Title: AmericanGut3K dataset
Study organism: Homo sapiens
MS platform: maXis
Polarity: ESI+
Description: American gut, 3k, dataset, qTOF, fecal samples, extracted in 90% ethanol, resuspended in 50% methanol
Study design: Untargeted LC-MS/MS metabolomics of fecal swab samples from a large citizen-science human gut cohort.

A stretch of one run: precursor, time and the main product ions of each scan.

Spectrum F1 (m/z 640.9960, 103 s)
208.896 ... 59, 234.844 ... 46, 373.053 ... 48, 404.922 ... 43, 418.804 ... 56, 435.986 ... 27, 440.854 ... 54, 446.758 ... 32, 462.069 ... 25, 474.867 ... 30, 480.915 ... 54, 498.420 ... 33, 530.714 ... 36, 544.821 ... 33, 553.773 ... 29, 561.629 ... 30, 576.772 ... 40, 602.027 ... 100

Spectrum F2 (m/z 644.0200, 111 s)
100.973 ... 46, 251.050 ... 57, 258.003 ... 39, 275.053 ... 100, 371.845 ... 61, 401.868 ... 48, 437.932 ... 43, 440.836 ... 50, 464.828 ... 41, 480.955 ... 46, 482.576 ... 63, 495.141 ... 41, 501.189 ... 54, 505.139 ... 54, 532.866 ... 57, 532.905 ... 70, 535.360 ... 74, 536.473 ... 43, 536.961 ... 35, 554.782 ... 50, 582.019 ... 41, 602.022 ... 57, 602.815 ... 48

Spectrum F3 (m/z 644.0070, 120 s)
183.025 ... 6, 285.960 ... 5, 291.863 ... 3, 292.878 ... 6, 342.230 ... 4, 352.945 ... 4, 396.978 ... 6, 402.807 ... 7, 428.885 ... 6, 457.984 ... 4, 512.804 ... 5, 525.038 ... 5, 530.982 ... 4, 539.009 ... 3, 553.863 ... 4, 556.796 ... 6, 558.035 ... 6, 564.048 ... 5, 570.199 ... 6, 571.177 ... 5, 583.044 ... 5, 601.997 ... 5, 611.026 ... 8, 637.958 ... 5, 640.986 ... 7, 641.532 ... 6, 644.013 ... 100

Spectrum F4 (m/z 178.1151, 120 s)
82.944 ... 26, 99.003 ... 28, 101.003 ... 100, 104.008 ... 38, 119.051 ... 47, 136.077 ... 25, 149.012 ... 34, 154.943 ... 33

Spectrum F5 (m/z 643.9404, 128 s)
118.071 ... 76, 120.978 ... 100, 191.962 ... 84, 212.983 ... 84, 330.926 ... 71, 339.220 ... 71, 362.844 ... 66, 381.371 ... 68, 427.766 ... 63, 435.965 ... 92, 522.015 ... 45, 542.021 ... 53, 554.781 ... 50, 623.028 ... 42, 624.057 ... 61, 640.986 ... 58, 641.030 ... 87, 641.508 ... 66

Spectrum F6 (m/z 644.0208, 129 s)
230.928 ... 48, 244.904 ... 59, 254.893 ... 45, 304.866 ... 43, 331.077 ... 45, 368.027 ... 48, 372.875 ... 39, 506.815 ... 45, 515.124 ... 64, 522.746 ... 66, 538.026 ... 61, 560.941 ... 43, 573.277 ... 59, 577.969 ... 48, 581.204 ... 52, 582.026 ... 66, 583.029 ... 64, 583.658 ... 66, 597.854 ... 64, 601.912 ... 50, 602.022 ... 70, 603.052 ... 100, 614.727 ... 43, 641.495 ... 93, 641.991 ... 64, 642.276 ... 61

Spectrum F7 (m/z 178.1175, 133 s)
89.059 ... 50, 91.052 ... 80, 101.002 ... 100, 119.038 ... 32, 121.024 ... 66, 134.954 ... 48, 136.931 ... 68, 144.004 ... 74, 150.013 ... 76, 152.103 ... 32, 158.973 ... 60, 161.134 ... 64

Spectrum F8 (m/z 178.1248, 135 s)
91.061 ... 13, 119.050 ... 15, 140.958 ... 8, 147.078 ... 8, 149.015 ... 8, 150.014 ... 5, 178.124 ... 100

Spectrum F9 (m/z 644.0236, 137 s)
270.913 ... 39, 296.279 ... 26, 297.783 ... 26, 297.851 ... 34, 334.867 ... 42, 336.780 ... 34, 339.222 ... 26, 352.027 ... 35, 382.913 ... 34, 427.825 ... 27, 452.780 ... 29, 474.799 ... 68, 487.182 ... 39, 496.785 ... 45, 500.196 ... 29, 506.334 ... 39, 518.000 ... 42, 523.136 ... 31, 526.995 ... 39, 529.148 ... 34, 540.866 ... 47, 548.075 ... 31, 582.019 ... 37, 602.020 ... 94, 622.028 ... 37, 626.951 ... 31, 641.016 ... 100, 641.510 ... 64, 641.979 ... 58

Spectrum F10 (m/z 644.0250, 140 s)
181.957 ... 41, 190.970 ... 36, 283.081 ... 47, 308.219 ... 44, 331.109 ... 64, 351.008 ... 46, 374.007 ... 51, 411.045 ... 32, 414.902 ... 30, 416.830 ... 63, 484.916 ... 37, 501.998 ... 32, 507.159 ... 34, 510.991 ... 59, 528.774 ... 29, 536.826 ... 44, 546.733 ... 58, 549.978 ... 49, 567.019 ... 27, 567.401 ... 37, 570.533 ... 42, 581.125 ... 75, 584.107 ... 30, 595.135 ... 39, 599.700 ... 56, 602.024 ... 92, 604.167 ... 63, 604.424 ... 37, 622.017 ... 75, 641.005 ... 100

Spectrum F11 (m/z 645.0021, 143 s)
265.246 ... 53, 282.928 ... 100, 368.891 ... 56, 370.861 ... 56, 429.873 ... 69, 429.939 ... 59, 466.845 ... 78, 476.888 ... 59, 507.944 ... 100, 510.945 ... 59, 526.972 ... 50, 535.411 ... 81, 542.894 ... 56, 554.218 ... 53, 556.906 ... 91, 561.390 ... 81, 572.548 ... 59, 584.753 ... 84, 596.655 ... 69, 611.068 ... 84, 642.197 ... 84

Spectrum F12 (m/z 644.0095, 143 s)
83.023 ... 4, 202.111 ... 4, 206.927 ... 5, 329.958 ... 6, 331.952 ... 5, 352.812 ... 5, 418.847 ... 9, 451.018 ... 8, 454.115 ... 7, 455.986 ... 8, 462.912 ... 5, 466.824 ... 4, 466.877 ... 5, 480.793 ... 4, 509.205 ... 8, 512.759 ... 5, 526.765 ... 4, 542.999 ... 5, 552.148 ... 4, 565.430 ... 4, 566.067 ... 6, 570.930 ... 5, 570.988 ... 5, 576.949 ... 5, 587.864 ... 5, 601.186 ... 4, 602.024 ... 6, 603.046 ... 5, 624.699 ... 5, 641.009 ... 17, 642.239 ... 4, 644.012 ... 100

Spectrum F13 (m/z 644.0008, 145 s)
101.001 ... 62, 204.935 ... 64, 239.976 ... 62, 270.954 ... 49, 288.935 ... 49, 299.899 ... 44, 323.062 ... 47, 330.957 ... 84, 445.903 ... 51, 489.007 ... 82, 489.911 ... 51, 492.487 ... 100, 504.982 ... 51, 513.481 ... 49, 560.914 ... 51, 563.905 ... 42, 582.818 ... 67, 585.963 ... 67, 588.395 ... 38, 602.029 ... 100, 604.720 ... 73, 619.257 ... 53, 640.365 ... 53, 640.994 ... 64, 641.046 ... 44, 641.255 ... 49

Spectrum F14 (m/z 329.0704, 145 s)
164.961 ... 16, 174.996 ... 18, 182.059 ... 34, 183.065 ... 29, 194.057 ... 17, 210.055 ... 46, 210.100 ... 26, 211.054 ... 12, 211.094 ... 43, 211.145 ... 14, 228.100 ... 19, 229.072 ... 10, 238.088 ... 100, 239.090 ... 34, 252.926 ... 14, 268.984 ... 12, 282.077 ... 70, 284.133 ... 41, 310.107 ... 100, 311.116 ... 24

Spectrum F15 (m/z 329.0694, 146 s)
103.039 ... 11, 127.890 ... 8, 139.030 ... 12, 155.058 ... 6, 161.135 ... 8, 180.081 ... 8, 182.060 ... 37, 194.063 ... 11, 210.057 ... 43, 210.090 ... 65, 211.064 ... 10, 211.099 ... 8, 212.107 ... 19, 213.993 ... 8, 215.057 ... 10, 222.054 ... 7, 238.088 ... 100, 239.095 ... 24, 240.096 ... 9, 245.018 ... 9, 264.271 ... 7, 268.863 ... 6, 281.953 ... 6, 282.011 ... 6, 282.079 ... 74, 284.133 ... 36, 285.142 ... 21, 300.084 ... 6, 310.107 ... 95, 310.145 ... 11, 311.028 ... 7, 311.101 ... 17, 311.158 ... 6, 322.329 ... 8, 323.991 ... 8, 329.068 ... 36

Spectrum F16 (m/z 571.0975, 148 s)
279.092 ... 6, 293.014 ... 14, 294.018 ... 3, 301.073 ... 100, 302.077 ... 13, 303.069 ... 4

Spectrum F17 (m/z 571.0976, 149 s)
279.092 ... 4, 293.013 ... 19, 301.073 ... 100, 302.076 ... 15, 303.072 ... 4

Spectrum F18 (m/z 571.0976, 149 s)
279.090 ... 4, 293.014 ... 19, 301.073 ... 100, 302.076 ... 14, 303.071 ... 6

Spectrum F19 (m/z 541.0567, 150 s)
156.011 ... 44, 157.015 ... 4, 271.031 ... 100, 272.033 ... 11, 273.028 ... 7

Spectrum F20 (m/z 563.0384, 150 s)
156.012 ... 11, 271.033 ... 10, 279.093 ... 16, 290.010 ... 5, 293.014 ... 100, 294.016 ... 16, 295.008 ... 10, 311.022 ... 5, 344.999 ... 6, 346.003 ... 3, 363.011 ... 13

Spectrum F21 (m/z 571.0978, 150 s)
293.014 ... 14, 301.073 ... 100, 302.077 ... 14, 303.069 ... 5

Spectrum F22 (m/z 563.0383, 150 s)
271.033 ... 13, 279.086 ... 10, 280.101 ... 4, 290.015 ... 3, 293.013 ... 100, 294.011 ... 13, 295.012 ... 10, 311.026 ... 13, 345.002 ... 6, 363.012 ... 14

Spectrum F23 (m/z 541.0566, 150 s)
156.011 ... 50, 271.031 ... 100, 272.033 ... 11, 273.030 ... 7

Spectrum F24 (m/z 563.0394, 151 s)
156.011 ... 6, 271.032 ... 11, 293.014 ... 100, 294.012 ... 12, 295.008 ... 9, 345.000 ... 4, 363.015 ... 5

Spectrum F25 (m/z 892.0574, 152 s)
80.951 ... 5, 104.927 ... 5, 158.002 ... 4, 267.937 ... 4, 269.223 ... 5, 269.736 ... 6, 271.031 ... 48, 273.023 ... 13, 290.921 ... 4, 324.061 ... 4, 331.937 ... 6, 332.940 ... 4, 333.948 ... 5, 344.999 ... 5, 356.390 ... 4, 377.093 ... 6, 382.920 ... 6, 404.933 ... 4, 413.990 ... 5, 470.041 ... 4, 477.993 ... 7, 540.009 ... 7, 559.020 ... 4, 570.702 ... 8, 606.028 ... 4, 622.033 ... 100, 623.033 ... 14, 624.056 ... 7, 630.400 ... 6, 639.641 ... 5, 674.001 ... 6, 699.605 ... 4, 794.882 ... 5, 822.047 ... 7, 849.114 ... 4, 861.033 ... 6

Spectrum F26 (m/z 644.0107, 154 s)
204.975 ... 4, 232.867 ... 4, 233.065 ... 10, 238.979 ... 4, 291.059 ... 4, 310.936 ... 6, 336.950 ... 5, 340.823 ... 5, 350.903 ... 6, 360.930 ... 6, 385.476 ... 9, 397.057 ... 8, 435.083 ... 7, 443.139 ... 4, 450.455 ... 10, 474.937 ... 10, 506.536 ... 8, 510.544 ... 6, 510.857 ... 6, 518.405 ... 4, 563.033 ... 6, 566.752 ... 8, 574.613 ... 4, 589.994 ... 8, 598.310 ... 4, 602.024 ... 7, 635.477 ... 5, 640.896 ... 5, 641.000 ... 14, 644.017 ... 100

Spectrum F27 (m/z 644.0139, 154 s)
90.980 ... 7, 196.114 ... 10, 223.140 ... 8, 245.937 ... 6, 247.929 ... 6, 263.954 ... 5, 305.898 ... 9, 346.876 ... 11, 350.987 ... 6, 360.921 ... 11, 386.923 ... 7, 417.025 ... 7, 445.921 ... 10, 454.887 ... 5, 457.014 ... 9, 472.912 ... 8, 476.977 ... 5, 504.892 ... 5, 511.974 ... 9, 551.201 ... 6, 553.139 ... 6, 567.098 ... 5, 572.871 ... 5, 585.989 ... 8, 592.712 ... 7, 602.022 ... 8, 617.964 ... 13, 627.038 ... 6, 640.893 ... 8, 641.513 ... 18, 644.009 ... 100

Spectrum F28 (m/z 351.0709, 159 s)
129.072 ... 18, 168.033 ... 26, 173.095 ... 100, 199.022 ... 17, 205.071 ... 14, 208.964 ... 14, 227.204 ... 16, 228.945 ... 12, 230.902 ... 21, 234.004 ... 20, 247.112 ... 14, 248.943 ... 24, 249.917 ... 12, 255.017 ... 15, 260.927 ... 22, 289.117 ... 26, 298.114 ... 14, 311.864 ... 16, 321.902 ... 18, 322.061 ... 12, 322.877 ... 26, 329.371 ... 11, 335.275 ... 21, 349.002 ... 15

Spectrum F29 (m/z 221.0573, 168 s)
107.058 ... 11, 111.982 ... 9, 139.112 ... 11, 146.025 ... 11, 159.124 ... 7, 160.048 ... 11, 163.039 ... 18, 168.058 ... 6, 185.976 ... 15, 186.090 ... 31, 196.954 ... 7, 205.202 ... 19, 219.004 ... 11, 219.035 ... 12, 221.060 ... 100

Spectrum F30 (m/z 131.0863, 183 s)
86.096 ... 31, 90.900 ... 8, 113.062 ... 6, 131.084 ... 100

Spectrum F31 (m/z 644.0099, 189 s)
107.967 ... 8, 164.109 ... 9, 250.938 ... 9, 268.968 ... 11, 300.972 ... 7, 305.051 ... 10, 333.925 ... 10, 334.992 ... 8, 339.223 ... 9, 352.936 ... 8, 367.933 ... 11, 371.953 ... 12, 400.901 ... 10, 410.091 ... 10, 414.938 ... 8, 427.943 ... 6, 435.014 ... 6, 464.966 ... 11, 475.129 ... 8, 484.825 ... 10, 493.406 ... 6, 518.001 ... 6, 520.597 ... 7, 524.179 ... 8, 539.831 ... 10, 546.962 ... 6, 551.159 ... 6, 562.020 ... 7, 566.838 ... 8, 584.261 ... 6, 585.064 ... 12, 587.143 ... 7, 602.025 ... 22, 640.978 ... 22, 641.492 ... 17, 644.010 ... 100

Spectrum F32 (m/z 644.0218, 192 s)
128.952 ... 4, 174.871 ... 4, 214.932 ... 11, 266.933 ... 7, 282.073 ... 5, 324.912 ... 4, 353.184 ... 5, 363.977 ... 5, 378.984 ... 5, 383.052 ... 5, 385.032 ... 4, 413.717 ... 4, 414.981 ... 4, 434.193 ... 4, 435.984 ... 5, 458.892 ... 4, 469.143 ... 6, 469.894 ... 4, 480.831 ... 4, 488.892 ... 4, 489.882 ... 6, 495.148 ... 7, 496.737 ... 6, 506.927 ... 4, 545.058 ... 6, 550.959 ... 4, 560.868 ... 5, 572.735 ... 7, 580.753 ... 4, 582.954 ... 5, 640.934 ... 9, 640.984 ... 6, 642.014 ... 4, 644.013 ... 100

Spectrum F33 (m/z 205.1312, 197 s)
81.072 ... 4, 84.960 ... 13, 93.067 ... 4, 116.973 ... 2, 141.977 ... 3, 162.954 ... 5, 163.002 ... 5, 178.121 ... 14, 180.988 ... 6, 196.126 ... 3, 198.974 ... 4, 205.132 ... 100

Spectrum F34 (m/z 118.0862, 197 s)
117.071 ... 20, 117.958 ... 7, 118.084 ... 100

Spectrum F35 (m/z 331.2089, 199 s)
113.060 ... 2, 129.074 ... 2, 134.032 ... 3, 155.978 ... 2, 221.039 ... 3, 232.943 ... 2, 246.010 ... 3, 248.884 ... 1, 255.100 ... 2, 258.080 ... 3, 264.921 ... 2, 269.085 ... 2, 275.083 ... 2, 301.106 ... 2, 306.197 ... 3, 329.193 ... 11, 331.209 ... 100

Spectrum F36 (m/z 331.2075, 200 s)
143.085 ... 2, 155.084 ... 3, 177.007 ... 4, 184.984 ... 2, 189.014 ... 3, 200.955 ... 2, 210.185 ... 2, 211.136 ... 3, 217.056 ... 2, 248.985 ... 2, 263.064 ... 3, 268.945 ... 2, 269.068 ... 2, 290.885 ... 3, 293.143 ... 5, 304.897 ... 3, 307.945 ... 2, 326.768 ... 3, 329.085 ... 2, 329.189 ... 18, 331.208 ... 100

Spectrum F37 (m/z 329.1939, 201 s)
199.063 ... 19, 225.067 ... 19, 239.103 ... 16, 240.909 ... 14, 247.080 ... 13, 259.004 ... 20, 267.047 ... 17, 293.222 ... 16, 295.091 ... 28, 310.003 ... 42, 314.146 ... 26, 327.040 ... 27, 327.115 ... 20, 329.193 ... 100

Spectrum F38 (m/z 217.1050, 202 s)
97.066 ... 8, 197.229 ... 10, 199.054 ... 5, 199.094 ... 10, 217.106 ... 100

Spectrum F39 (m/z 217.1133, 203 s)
147.041 ... 100, 147.988 ... 41, 151.933 ... 67, 153.123 ... 77, 192.950 ... 59, 199.072 ... 72

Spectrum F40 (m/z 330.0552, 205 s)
92.048 ... 12, 108.044 ... 16, 109.047 ... 4, 126.062 ... 5, 154.060 ... 6, 156.007 ... 6, 156.078 ... 21, 157.022 ... 6, 161.997 ... 8, 177.089 ... 4, 179.012 ... 5, 180.007 ... 4, 199.007 ... 4, 213.987 ... 5, 216.030 ... 8, 230.047 ... 6, 230.077 ... 11, 233.000 ... 4, 238.081 ... 5, 244.962 ... 4, 245.105 ... 5, 246.932 ... 4, 248.998 ... 5, 257.997 ... 5, 271.999 ... 4, 276.000 ... 4, 311.082 ... 18, 312.083 ... 12, 330.056 ... 100
